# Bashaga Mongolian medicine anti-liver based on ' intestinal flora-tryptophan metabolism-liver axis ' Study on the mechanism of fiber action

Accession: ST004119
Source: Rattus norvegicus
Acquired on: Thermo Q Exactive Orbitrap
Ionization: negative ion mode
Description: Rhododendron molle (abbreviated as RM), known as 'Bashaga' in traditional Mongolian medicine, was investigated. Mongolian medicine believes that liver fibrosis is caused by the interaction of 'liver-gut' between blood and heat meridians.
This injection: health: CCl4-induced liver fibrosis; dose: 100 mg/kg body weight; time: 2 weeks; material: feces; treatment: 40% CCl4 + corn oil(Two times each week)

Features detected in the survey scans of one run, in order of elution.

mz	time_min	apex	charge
330.0653	3.26	6.2e4	-
169.0861	3.26	5.9e4	-
239.0925	3.26	4.2e4	-
485.1119	3.30	1.5e5	-
243.1710	3.30	1.4e5	-
181.0497	3.30	1.1e5	-
257.0672	3.30	1.0e5	-
441.0857	3.30	6.5e4	-
441.2126	3.30	4.2e4	-
345.0648	3.30	3.8e4	-
189.1124	3.34	2.0e5	-
409.2808	3.34	1.7e5	-
472.2763	3.34	1.5e5	-
295.0492	3.34	1.3e5	-
132.8990	3.34	7.7e4	-
403.0701	3.34	4.7e4	-
176.0343	3.37	5.7e5	-
261.1341	3.37	5.5e5	-
359.0805	3.37	5.4e5	-
455.1014	3.37	5.3e5	1
235.0641	3.37	5.2e5	-
539.1702	3.37	5.1e5	-
333.1011	3.37	4.6e5	1
301.1291	3.37	4.3e5	-
271.1186	3.37	4.3e5	-
279.0906	3.37	4.1e5	-
481.2991	3.37	3.6e5	-
274.0331	3.37	3.5e5	-
291.0908	3.37	3.4e5	-
425.1028	3.37	3.3e5	-
329.1605	3.37	3.2e5	-
363.1590	3.37	3.1e5	-
227.0566	3.37	2.6e5	-
445.1898	3.37	2.5e5	-
447.1688	3.37	2.4e5	-
527.0865	3.37	2.4e5	-
295.0855	3.37	2.4e5	-
461.1848	3.37	2.3e5	-
350.9683	3.37	2.3e5	-
161.0470	3.37	2.3e5	-
387.1227	3.37	2.2e5	-
339.1112	3.37	2.1e5	-
291.0235	3.37	2.0e5	-
117.0544	3.37	1.9e5	-
594.2406	3.37	1.9e5	-
513.1064	3.37	1.8e5	-
483.0962	3.37	1.7e5	-
233.0485	3.37	1.7e5	-
417.1582	3.37	1.6e5	-
471.1328	3.37	1.6e5	-
243.0871	3.37	1.5e5	-
194.0450	3.37	1.5e5	-
247.0643	3.37	1.4e5	-
277.0750	3.37	1.4e5	-
433.1141	3.37	1.4e5	-
297.0982	3.37	1.4e5	-
260.1218	3.37	1.4e5	-
300.1926	3.37	1.3e5	-
411.1116	3.37	1.2e5	-
151.0389	3.37	1.2e5	-
332.0778	3.37	1.2e5	-
289.1291	3.37	1.1e5	-
256.0697	3.37	7.7e4	-
296.1137	3.37	7.1e4	-
317.0698	3.37	5.6e4	-
207.0691	3.37	5.4e4	-
292.0829	3.37	4.4e4	-
467.0651	3.41	5.5e5	-
201.0761	3.41	3.2e5	-
365.1272	3.41	2.7e5	-
271.0820	3.41	2.1e5	-
197.0446	3.41	1.4e5	-
365.0903	3.41	7.9e4	-
194.0273	3.41	7.3e4	-
379.1762	3.44	4.5e5	1
314.1066	3.44	4.0e5	-
368.8841	3.44	2.4e5	-
366.8870	3.44	2.2e5	-
197.1176	3.44	1.8e5	-
233.1390	3.44	1.4e5	-
152.0342	3.48	5.4e4	-
635.2715	3.51	5.0e5	-
255.0870	3.51	4.6e5	-
486.2529	3.51	3.5e5	1
361.1412	3.51	3.3e5	1
215.1282	3.51	2.5e5	-
435.2596	3.51	2.3e5	-
327.1448	3.51	2.3e5	-
211.0240	3.51	2.1e5	-
213.0761	3.51	1.9e5	-
337.0959	3.51	1.8e5	-
463.1638	3.51	1.7e5	-
245.1027	3.51	1.6e5	-
261.1705	3.51	1.4e5	-
230.1028	3.51	1.3e5	-
199.0967	3.51	1.1e5	-
294.0983	3.51	1.1e5	-
325.1293	3.51	1.0e5	-
343.0853	3.55	5.7e5	-
253.1078	3.55	5.7e5	-
255.1235	3.55	5.5e5	-
423.0755	3.55	5.5e5	-
377.2178	3.55	5.3e5	-
333.1916	3.55	4.9e5	-
321.1011	3.55	4.8e5	-
289.1113	3.55	4.8e5	-
254.0125	3.55	4.7e5	-
329.0695	3.55	4.7e5	-
195.8101	3.55	4.7e5	-
323.0804	3.55	4.7e5	-
197.8071	3.55	4.5e5	-
435.2053	3.55	4.4e5	1
665.2827	3.55	4.2e5	-
457.1176	3.55	4.2e5	-
331.1760	3.55	4.0e5	-
203.1280	3.55	3.9e5	-
424.2189	3.55	3.8e5	-
275.1499	3.55	3.5e5	-
591.2818	3.55	3.4e5	-
303.1812	3.55	3.4e5	-
470.2595	3.55	3.3e5	-
461.1477	3.55	3.1e5	-
249.0800	3.55	3.1e5	-
303.6063	3.55	3.1e5	-
449.1453	3.55	3.1e5	-
153.8675	3.55	2.9e5	-
265.0751	3.55	2.8e5	-
363.1110	3.55	2.8e5	-
323.1168	3.55	2.8e5	-
317.1602	3.55	2.7e5	-
355.1753	3.55	2.7e5	-
482.2867	3.55	2.5e5	-
471.1692	3.55	2.5e5	-
291.1813	3.55	2.3e5	-
313.1292	3.55	2.3e5	-
315.0907	3.55	2.2e5	-
353.1967	3.55	2.2e5	-
299.1134	3.55	2.2e5	-
180.0292	3.55	2.1e5	-
519.2265	3.55	1.9e5	-
262.0715	3.55	1.9e5	-
415.1429	3.55	1.9e5	-
465.1791	3.55	1.9e5	-
325.0954	3.55	1.8e5	-
223.0642	3.55	1.8e5	-
301.0749	3.55	1.7e5	-
341.0701	3.55	1.7e5	-
197.0811	3.55	1.5e5	-
222.0766	3.55	1.4e5	-
319.1758	3.55	1.3e5	-
171.1017	3.55	1.3e5	-
319.1299	3.55	1.3e5	-
421.2440	3.55	1.3e5	-
304.6144	3.55	1.3e5	-
194.9050	3.55	1.3e5	-
335.2074	3.55	1.2e5	-
357.0644	3.55	1.2e5	-
314.1692	3.55	1.2e5	-
252.0875	3.55	1.2e5	-
425.0904	3.55	1.1e5	-
347.0803	3.55	1.1e5	-
575.2515	3.55	1.1e5	-
427.1790	3.55	9.8e4	-
234.0562	3.55	9.6e4	-
577.2675	3.55	9.4e4	-
196.0607	3.55	9.4e4	-
211.0604	3.55	9.1e4	-
171.0652	3.58	2.0e5	-
132.0442	3.58	1.6e5	-
424.1246	3.62	5.1e5	-
181.0133	3.62	9.1e4	-
349.1322	3.66	4.7e5	-
231.1232	3.66	4.6e5	-
196.0065	3.66	4.2e5	-
393.2859	3.66	3.7e5	-
423.2963	3.66	3.3e5	-
456.2816	3.66	3.2e5	-
263.1498	3.66	2.9e5	-
435.1663	3.66	2.8e5	-
254.1030	3.66	2.7e5	-
269.1028	3.66	2.5e5	-
181.0861	3.66	2.5e5	-
439.2913	3.66	2.3e5	-
323.1611	3.66	2.2e5	-
276.0851	3.66	2.1e5	-
515.3221	3.66	1.8e5	-
147.0633	3.66	1.5e5	-
481.1726	3.66	1.3e5	-
635.3096	3.66	1.1e5	-
313.1655	3.69	5.6e5	-
431.1739	3.69	5.4e5	1
375.1087	3.69	4.8e5	-
237.0801	3.69	4.8e5	-
364.1612	3.69	4.6e5	-
450.2970	3.69	4.4e5	-
137.0232	3.69	4.3e5	-
497.3119	3.69	4.2e5	-
579.1498	3.69	3.4e5	-
339.0946	3.69	3.2e5	-
407.2648	3.69	3.1e5	-
319.2122	3.69	3.1e5	-
530.2532	3.69	2.9e5	-
591.3195	3.69	2.8e5	-
401.1248	3.69	2.8e5	-
375.2023	3.69	2.4e5	-
281.0698	3.69	2.4e5	-
341.1028	3.69	2.4e5	-
399.0833	3.69	2.1e5	-
373.0939	3.69	2.1e5	-
425.2181	3.69	2.1e5	-
431.1346	3.69	2.0e5	-
439.1639	3.69	1.9e5	-
315.1446	3.69	1.6e5	-
377.2907	3.69	1.5e5	-
419.2281	3.69	1.4e5	-
475.2370	3.69	1.4e5	-
529.2836	3.69	1.3e5	-
555.3167	3.69	1.3e5	-
437.1473	3.69	1.3e5	-
311.1161	3.69	1.2e5	-
545.3326	3.69	1.2e5	-
483.1294	3.72	5.0e5	-
429.1583	3.72	4.2e5	1
443.0979	3.72	4.0e5	-
335.1169	3.72	3.8e5	-
239.0554	3.72	3.8e5	-
240.0873	3.72	3.5e5	-
219.1232	3.72	3.3e5	-
347.2075	3.72	3.3e5	-
503.0290	3.72	2.9e5	-
211.0969	3.72	2.6e5	-
251.0955	3.72	2.2e5	-
227.0920	3.72	2.1e5	-
445.1897	3.72	2.1e5	-
454.2658	3.72	1.9e5	-
283.0856	3.72	1.9e5	-
435.1437	3.72	1.9e5	-
379.1426	3.72	1.7e5	-
291.1812	3.72	1.6e5	-
417.2491	3.72	1.5e5	-
489.1799	3.72	1.4e5	-
621.3302	3.72	1.3e5	-
429.2485	3.72	1.3e5	-
384.2108	3.72	1.2e5	-
252.0332	3.72	1.2e5	-
421.2805	3.72	1.2e5	-
501.2163	3.76	4.8e5	1
297.1341	3.76	3.5e5	-
403.1409	3.76	3.3e5	-
244.0696	3.76	2.3e5	-
543.3173	3.76	1.8e5	-
383.2438	3.76	1.5e5	-
236.0721	3.76	1.2e5	-
217.1440	3.76	1.2e5	-
247.1548	3.80	5.6e5	-
481.1646	3.80	5.5e5	-
305.1171	3.80	4.5e5	-
317.1063	3.80	4.4e5	-
421.1528	3.80	4.3e5	-
311.1497	3.80	4.2e5	-
229.1077	3.80	3.5e5	-
449.1840	3.80	2.8e5	-
499.2002	3.80	2.5e5	-
541.2077	3.80	2.5e5	-
513.3074	3.80	2.4e5	-
489.2704	3.80	2.2e5	-
467.1949	3.80	2.2e5	-
221.0847	3.80	2.1e5	-
559.2575	3.80	2.0e5	-
443.1376	3.80	1.8e5	-
573.2730	3.80	1.6e5	-
511.2905	3.80	1.4e5	-
383.2075	3.83	5.6e5	-
439.2691	3.83	5.6e5	-
351.1116	3.83	5.4e5	-
299.0956	3.83	4.9e5	-
433.1898	3.83	4.8e5	-
269.1393	3.83	4.6e5	-
239.1284	3.83	4.4e5	-
633.2443	3.83	3.9e5	-
127.0752	3.83	3.7e5	-
615.2078	3.83	3.2e5	-
381.1585	3.83	3.2e5	-
337.1325	3.83	3.2e5	-
619.2775	3.83	3.2e5	-
503.2319	3.83	3.1e5	-
537.3071	3.83	3.0e5	-
197.0812	3.83	3.0e5	-
574.3046	3.83	2.9e5	-
571.2552	3.83	2.6e5	-
619.3151	3.83	2.6e5	-
545.2788	3.83	2.6e5	-
553.3383	3.83	2.5e5	-
399.2022	3.83	2.4e5	-
613.1921	3.83	2.4e5	-
185.0810	3.83	2.3e5	-
327.0905	3.83	2.3e5	-
327.1811	3.83	2.2e5	-
437.2212	3.83	2.2e5	-
438.2572	3.83	2.2e5	-
430.2805	3.83	2.2e5	-
249.0798	3.83	2.1e5	-
261.0800	3.83	2.1e5	-
599.1768	3.83	2.0e5	-
284.1579	3.83	1.9e5	-
597.1613	3.83	1.9e5	-
417.2127	3.83	1.7e5	-
453.2502	3.83	1.5e5	-
419.2650	3.83	1.4e5	-
386.2266	3.83	1.3e5	-
647.2710	3.83	1.3e5	-
455.1400	3.83	1.3e5	-
361.0932	3.87	4.5e5	-
297.1704	3.87	4.4e5	-
379.2967	3.87	4.2e5	-
525.3067	3.87	4.2e5	-
315.1812	3.87	4.2e5	-
405.2491	3.87	4.1e5	-
571.2186	3.87	3.7e5	-
551.3225	3.87	3.3e5	-
261.1129	3.87	3.2e5	-
467.1346	3.87	2.8e5	-
267.1236	3.87	2.5e5	-
653.3053	3.87	2.4e5	-
643.3336	3.87	2.4e5	-
135.0439	3.87	2.4e5	-
345.1918	3.87	2.1e5	-
523.2910	3.87	2.1e5	-
433.2442	3.87	1.9e5	-
601.3047	3.87	1.8e5	-
321.1371	3.87	1.6e5	-
453.2152	3.87	1.6e5	-
452.2498	3.87	1.5e5	-
527.2305	3.87	1.5e5	-
341.1599	3.87	1.4e5	-
553.3015	3.87	1.3e5	-
605.3356	3.87	1.3e5	-
455.2653	3.87	1.3e5	-
483.2605	3.87	1.2e5	-
391.1405	3.90	5.0e5	-
406.1899	3.90	4.4e5	-
163.0390	3.90	4.4e5	-
337.1656	3.90	4.3e5	-
425.1850	3.90	3.7e5	-
333.1375	3.90	3.2e5	-
470.2289	3.90	3.1e5	-
447.1684	3.90	2.8e5	-
541.3382	3.90	2.7e5	-
445.3279	3.90	2.6e5	-
499.3276	3.90	2.3e5	-
473.1847	3.90	2.2e5	-
279.0906	3.90	2.1e5	-
401.1632	3.90	1.6e5	-
452.1195	3.90	1.6e5	-
373.1302	3.90	1.4e5	-
397.2228	3.90	1.4e5	-
529.2468	3.90	1.3e5	-
385.2231	3.94	5.6e5	-
881.3963	3.94	5.4e5	-
431.0437	3.94	5.2e5	-
401.2178	3.94	5.2e5	-
409.2228	3.94	4.9e5	-
493.3003	3.94	4.8e5	-
645.2551	3.94	4.7e5	-
265.1442	3.94	3.6e5	-
420.2137	3.94	3.5e5	-
539.3225	3.94	3.5e5	-
391.1036	3.94	3.4e5	-
373.1866	3.94	2.9e5	-
378.1192	3.94	2.8e5	-
527.2676	3.94	2.6e5	-
567.3530	3.94	2.5e5	-
528.3258	3.94	2.4e5	-
489.2515	3.94	2.3e5	-
329.1968	3.94	2.3e5	-
541.2466	3.94	2.3e5	-
324.1325	3.94	2.3e5	-
575.2867	3.94	1.9e5	-
617.2988	3.94	1.8e5	-
561.2731	3.94	1.8e5	-
282.0853	3.94	1.7e5	-
343.1759	3.94	1.7e5	-
197.0447	3.94	1.7e5	-
403.1788	3.94	1.6e5	-
557.2413	3.94	1.6e5	-
557.2777	3.94	1.4e5	-
387.2024	3.94	1.3e5	-
417.2279	3.94	1.2e5	-
497.2211	3.94	1.1e5	-
559.2938	3.94	1.1e5	-
301.0714	3.97	5.3e5	-
515.3122	3.97	5.3e5	1
279.1235	3.97	4.7e5	-
509.3116	3.97	4.2e5	1
357.1919	3.97	3.3e5	-
495.2962	3.97	3.1e5	-
507.2961	3.97	3.0e5	-
483.2369	3.97	3.0e5	-
225.0761	3.97	2.8e5	-
417.1950	3.97	2.4e5	-
